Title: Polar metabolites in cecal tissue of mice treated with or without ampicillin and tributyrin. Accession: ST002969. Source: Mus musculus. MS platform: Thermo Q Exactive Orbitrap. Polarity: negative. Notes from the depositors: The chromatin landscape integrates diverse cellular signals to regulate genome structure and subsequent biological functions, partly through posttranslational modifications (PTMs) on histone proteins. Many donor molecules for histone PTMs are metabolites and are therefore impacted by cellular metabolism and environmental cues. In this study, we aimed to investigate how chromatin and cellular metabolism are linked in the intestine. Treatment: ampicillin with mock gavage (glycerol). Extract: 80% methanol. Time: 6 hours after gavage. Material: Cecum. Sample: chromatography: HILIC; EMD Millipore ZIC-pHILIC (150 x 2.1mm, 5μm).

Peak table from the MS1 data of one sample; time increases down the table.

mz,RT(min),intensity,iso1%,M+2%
88.041,28.29,4.1e5,-,-
61.008,28.32,1.2e5,-,-
65.998,28.32,5.3e4,-,-
73.002,28.45,1.2e5,-,-
61.008,28.52,1.2e5,-,-
61.008,28.58,1.4e5,-,-
149.995,28.58,5.5e4,-,-
102.056,28.62,1.7e5,-,-
73.002,28.68,1.6e5,-,-
60.977,28.72,1.5e5,-,-
114.936,28.72,6.7e4,-,-
73.002,28.81,1.4e5,-,-
61.008,28.85,1.1e5,-,-
121.052,28.85,8.6e4,-,-
68.014,28.88,9.6e4,-,-
65.014,28.88,5.7e4,-,-
107.036,28.91,3.4e5,-,-
102.056,28.91,2.2e5,-,-
132.057,28.91,1.5e5,-,-
61.009,28.91,1.5e5,-,-
60.978,28.91,1.4e5,-,-
145.052,28.91,1.1e5,-,-
91.030,28.91,8.9e4,-,-
114.936,28.91,8.1e4,-,-
80.012,28.91,6.1e4,-,-
73.002,29.01,1.7e5,-,-
114.936,29.04,6.8e4,-,-
137.083,29.08,1.5e5,-,-
61.008,29.11,1.6e5,-,-
107.045,29.11,1.1e5,-,-
60.978,29.11,9.4e4,-,-
136.052,29.11,7.6e4,-,-
148.052,29.11,6.7e4,-,-
130.041,29.11,6.6e4,-,-
95.025,29.11,6.5e4,-,-
124.052,29.11,5.4e4,-,-
114.936,29.17,9.3e4,-,-
61.008,29.24,1.4e5,-,-
92.026,29.34,1.0e5,-,-
73.003,29.34,9.9e4,-,-
91.030,29.34,7.4e4,-,-
90.010,29.34,5.7e4,-,-
130.041,29.34,5.2e4,-,-
150.067,29.34,5.2e4,-,-
118.041,29.34,5.1e4,-,-
114.936,29.37,1.1e5,-,-
60.979,29.40,1.1e5,-,-
60.977,29.47,1.6e5,-,-
61.008,29.50,1.6e5,-,-
114.936,29.53,1.3e5,-,-
60.979,29.53,8.2e4,-,-
111.009,29.53,5.9e4,-,-
73.002,29.57,1.8e5,-,-
121.052,29.60,7.3e4,-,-
133.052,29.60,5.4e4,-,-
61.008,29.63,1.5e5,-,-
121.030,29.70,1.2e5,-,-
61.009,29.73,1.7e5,-,-
91.030,29.80,7.2e4,-,-
61.008,29.89,1.5e5,-,-
91.030,29.93,9.4e4,-,-
